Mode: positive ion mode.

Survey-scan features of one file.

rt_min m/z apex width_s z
17.85 178.995 3.7e1 5 -
17.85 127.968 2.5e1 5 -
17.87 108.963 2.4e1 5 -
17.87 411.764 1.7e1 4 -
17.87 448.719 1.1e1 5 -
17.88 286.895 4.6e1 4 -
17.88 529.674 1.6e1 4 -
17.89 342.812 4.3e1 5 -
17.89 217.865 3.3e1 4 -
17.89 211.891 1.9e1 4 -
17.89 360.805 1.7e1 5 -
17.89 632.585 1.3e1 4 -
17.89 354.835 5.1e1 5 -
17.89 394.754 2.8e1 3 -
17.89 447.717 1.9e1 4 -
17.89 368.845 1.4e1 2 -
17.89 167.984 9.2e0 3 -
17.91 187.962 1.8e1 9 -
17.92 270.886 5.1e1 5 -
17.92 201.010 2.0e1 3 -
17.92 410.772 1.5e1 3 -
17.93 259.889 3.5e1 4 -
17.93 117.935 2.3e1 9 -
17.94 299.901 3.2e1 5 -
17.94 420.784 3.2e1 5 -
17.94 163.995 2.5e1 4 -
17.94 149.955 4.7e1 6 -
17.94 126.964 3.0e1 3 -
17.94 262.864 2.9e1 4 -
17.94 363.798 2.5e1 7 -
17.94 158.000 1.5e1 5 -
17.94 122.967 1.0e1 6 -
17.95 405.790 2.4e1 3 -
17.95 109.022 1.6e1 15 -
17.96 110.520 3.1e1 13 -
17.96 405.799 2.2e1 7 -
17.97 415.756 2.2e1 6 -
17.97 502.742 1.7e1 5 -
17.97 124.958 1.5e1 4 -
17.97 180.991 1.5e1 5 -
17.98 210.925 5.1e1 10 -
17.98 195.922 2.0e1 5 -
17.98 146.976 1.7e1 4 -
17.98 111.525 1.3e1 4 -
17.98 472.759 1.2e1 6 -
17.99 338.842 5.1e1 11 1
17.99 455.770 3.5e1 9 -
17.99 133.974 2.5e1 12 -
17.99 387.817 2.1e1 6 -
17.99 699.664 1.3e1 4 -
17.99 562.678 1.2e1 4 -
18.00 456.780 1.5e1 4 -
18.00 547.753 1.4e1 2 -
18.00 185.961 4.7e1 7 -
18.00 236.950 3.5e1 8 -
18.00 165.986 1.9e1 3 -
18.00 301.897 1.5e1 4 -
18.00 173.949 1.2e1 6 -
18.00 327.858 1.1e1 3 -
18.01 249.390 1.9e1 10 -
18.01 225.897 1.6e1 4 -
18.01 127.456 1.2e1 9 -
18.01 507.728 1.1e1 5 -
18.02 338.849 5.2e1 8 -
18.02 305.874 4.8e1 9 -
18.02 249.394 2.2e1 4 -
18.02 134.477 1.6e1 11 -
18.02 299.856 1.5e1 5 -
18.02 117.960 1.3e1 5 -
18.03 572.672 2.0e1 6 -
18.03 206.432 1.7e1 7 -
18.03 270.902 1.5e1 4 -
18.03 426.739 1.1e1 5 -
18.04 309.844 2.8e1 12 -
18.04 145.982 1.4e1 5 -
18.04 187.966 1.3e1 5 -
18.04 502.721 1.2e1 5 -
18.04 158.001 1.2e1 7 -
18.04 311.841 9.4e0 3 -
18.05 125.471 2.3e1 10 -
18.05 574.687 1.4e1 3 -
18.05 654.652 9.6e0 4 -
18.05 115.970 3.2e1 4 -
18.05 136.465 1.0e1 5 -
18.05 191.926 1.0e1 3 -
18.05 480.710 1.0e1 3 -
18.06 410.781 2.5e1 2 -
18.06 131.971 1.8e1 6 -
18.06 132.970 1.1e1 7 -
18.07 414.747 5.1e1 19 -
18.07 155.990 2.8e1 5 -
18.07 490.742 1.5e1 6 -
18.07 195.916 1.4e1 3 -
18.07 307.858 1.3e1 7 -
18.08 185.966 3.8e1 7 -
18.08 332.877 1.6e1 4 -
18.09 184.980 2.2e1 6 -
18.09 223.917 1.9e1 3 -
18.09 591.650 1.5e1 4 -
18.10 310.851 4.6e1 20 -
18.10 185.921 2.1e1 13 -
18.10 174.456 1.2e1 8 -
18.11 165.450 5.0e1 18 -
18.11 145.934 3.2e1 12 -
18.11 410.769 2.2e1 3 -
18.11 412.754 1.8e1 5 -
18.11 140.999 1.0e1 6 -
18.12 169.979 2.0e1 6 -
18.12 241.389 1.0e1 2 -
18.13 338.849 4.0e1 5 -
18.13 180.991 9.3e0 5 -
18.15 291.860 1.9e1 3 -
18.15 223.910 1.9e1 4 -
18.15 369.744 1.3e1 5 -
18.16 410.776 2.5e1 7 -
18.17 415.752 2.6e1 10 -
18.17 311.859 1.0e1 3 -
18.18 143.963 3.5e1 11 -
18.18 412.762 1.7e1 8 -
18.19 117.943 2.7e1 6 -
18.19 276.898 2.2e1 12 -
18.19 318.796 1.6e1 4 -
18.19 149.953 1.5e1 2 -
18.21 318.802 1.4e1 5 -
18.22 363.792 3.7e1 15 -
18.22 306.875 1.2e1 5 -
18.22 144.937 1.5e1 7 -
18.22 562.676 9.8e0 5 -
18.23 263.868 3.6e1 6 -
18.24 408.786 3.8e1 11 -
18.24 247.875 1.4e1 5 -
18.25 143.962 5.1e1 15 -
18.26 603.606 1.3e1 4 -
18.26 248.859 1.2e1 4 -
18.27 241.888 3.2e1 4 -
18.27 144.933 1.2e1 5 -
18.27 100.512 1.0e1 5 -
18.28 311.857 1.3e1 6 -
18.28 171.997 1.1e1 8 -
18.28 183.984 1.1e1 3 -
18.30 146.946 1.3e1 3 -
18.31 114.965 4.2e1 5 -
18.33 145.934 3.6e1 10 -
18.33 236.946 1.6e1 3 -
18.33 256.893 1.6e1 5 -
18.33 117.964 1.2e1 6 -
18.33 153.944 1.2e1 4 -
18.33 244.872 1.2e1 3 -
18.34 263.869 3.4e1 5 -
18.34 131.976 1.1e1 5 -
18.36 154.993 3.1e1 4 -
18.36 259.888 3.0e1 3 -
18.36 334.877 1.7e1 3 -
18.37 293.852 2.0e1 4 -
18.38 100.936 1.7e1 3 -
18.38 235.876 1.3e1 6 -
18.38 112.959 2.4e1 4 -
18.38 276.900 1.5e1 8 -
18.38 101.967 1.2e1 4 -
18.38 318.798 1.1e1 6 -
18.39 149.953 1.0e1 5 -
18.42 304.888 1.2e1 5 -
18.43 263.868 3.4e1 19 -
18.43 135.948 2.6e1 6 1
18.43 112.963 1.7e1 7 -
18.43 101.963 1.0e1 6 -
18.45 145.931 3.6e1 5 -
18.46 143.962 4.4e1 9 -
18.46 453.785 1.4e1 4 -
18.48 262.859 1.5e1 6 -
18.49 114.965 3.5e1 6 -
18.49 241.885 2.0e1 10 -
18.49 210.931 1.2e1 6 -
18.49 139.025 1.0e1 7 -
18.51 195.917 1.2e1 6 -
18.52 111.023 1.0e1 3 -
18.53 141.005 1.0e1 5 -
18.54 140.959 1.5e1 4 -
18.54 408.787 1.2e1 4 -
18.55 193.924 3.6e1 7 -
18.55 146.938 3.3e1 9 -
18.55 338.851 2.6e1 10 -
18.55 310.857 1.6e1 6 -
18.55 262.865 1.6e1 4 -
18.55 276.902 1.1e1 7 -
18.56 146.942 2.4e1 7 -
18.57 259.884 1.8e1 2 -
18.57 256.891 1.2e1 6 -
18.57 111.028 9.7e0 4 -
18.58 408.794 1.8e1 6 -
18.58 303.890 1.1e1 5 -
18.59 145.937 4.8e1 8 -
18.59 115.967 1.6e1 5 -
18.60 258.887 4.5e1 5 -
18.60 235.875 1.4e1 7 -
18.61 163.946 1.9e1 12 -
18.63 235.866 1.2e1 3 -
18.64 186.958 3.6e1 4 -
18.67 143.961 4.8e1 33 -
18.68 241.885 1.8e1 5 -
18.68 408.787 1.8e1 6 -
18.68 112.963 1.6e1 14 -
18.69 258.890 4.4e1 5 -
18.70 159.968 2.1e1 12 -
18.70 195.924 1.6e1 3 -
18.71 246.870 3.1e1 4 -
18.73 246.867 2.5e1 6 -
18.74 414.754 1.8e1 5 -
18.74 235.873 1.7e1 4 -
18.75 146.940 3.1e1 24 -
18.76 186.961 3.3e1 7 -
18.76 114.968 2.1e1 3 -
18.77 145.934 4.9e1 9 -
18.78 408.796 1.5e1 3 -
18.82 258.886 3.3e1 7 -
18.82 241.889 2.1e1 5 -
18.86 128.953 4.6e1 20 -
18.86 142.964 3.1e1 11 -
18.86 186.958 2.7e1 6 -
18.87 154.968 1.3e1 8 -
18.87 100.934 2.3e1 31 -
18.88 246.868 2.8e1 2 -
18.89 186.960 3.2e1 22 -
18.89 453.788 1.0e1 9 -
18.93 241.889 1.8e1 3 -
18.93 163.941 1.5e1 4 -
18.93 263.868 2.5e1 7 -
18.93 338.841 1.2e1 8 -
18.94 107.952 2.9e1 25 -
18.95 193.923 1.7e1 6 -
18.96 139.969 2.5e1 5 -
18.96 142.966 2.1e1 5 -
18.98 145.934 5.0e1 10 -
18.98 241.891 1.4e1 6 -
18.98 262.859 1.2e1 4 -
18.99 408.783 1.0e1 4 -
19.00 235.871 1.4e1 6 -
19.02 193.927 1.6e1 5 -
19.03 100.937 2.3e1 7 -
19.03 163.947 1.9e1 5 -
19.06 163.943 2.7e1 5 -
19.09 130.965 3.3e1 3 -
19.10 107.954 2.7e1 6 -
19.11 159.969 1.5e1 6 -
19.12 135.948 4.7e1 32 -
19.15 235.871 1.1e1 7 -
19.15 193.924 1.1e1 7 -
19.18 116.948 1.0e1 5 -
19.20 135.949 4.3e1 9 -
19.22 241.887 1.7e1 7 -
19.25 276.892 1.0e1 4 -
19.26 142.967 2.0e1 3 -
19.28 258.887 2.0e1 6 -
19.29 117.937 4.7e1 56 -
19.31 186.960 2.6e1 5 -
19.32 263.865 1.1e1 4 -
19.32 149.957 1.0e1 4 -
19.33 235.874 1.1e1 3 -
19.34 146.940 2.5e1 13 -
19.34 139.992 9.7e0 5 -
19.35 159.966 1.0e1 5 -
19.36 408.793 1.0e1 7 -
19.37 114.963 1.0e1 5 -
19.40 107.951 2.4e1 12 -
19.40 100.935 1.5e1 6 -
19.41 139.025 1.0e1 7 -
19.45 193.930 1.6e1 3 -
19.46 263.867 1.5e1 4 -
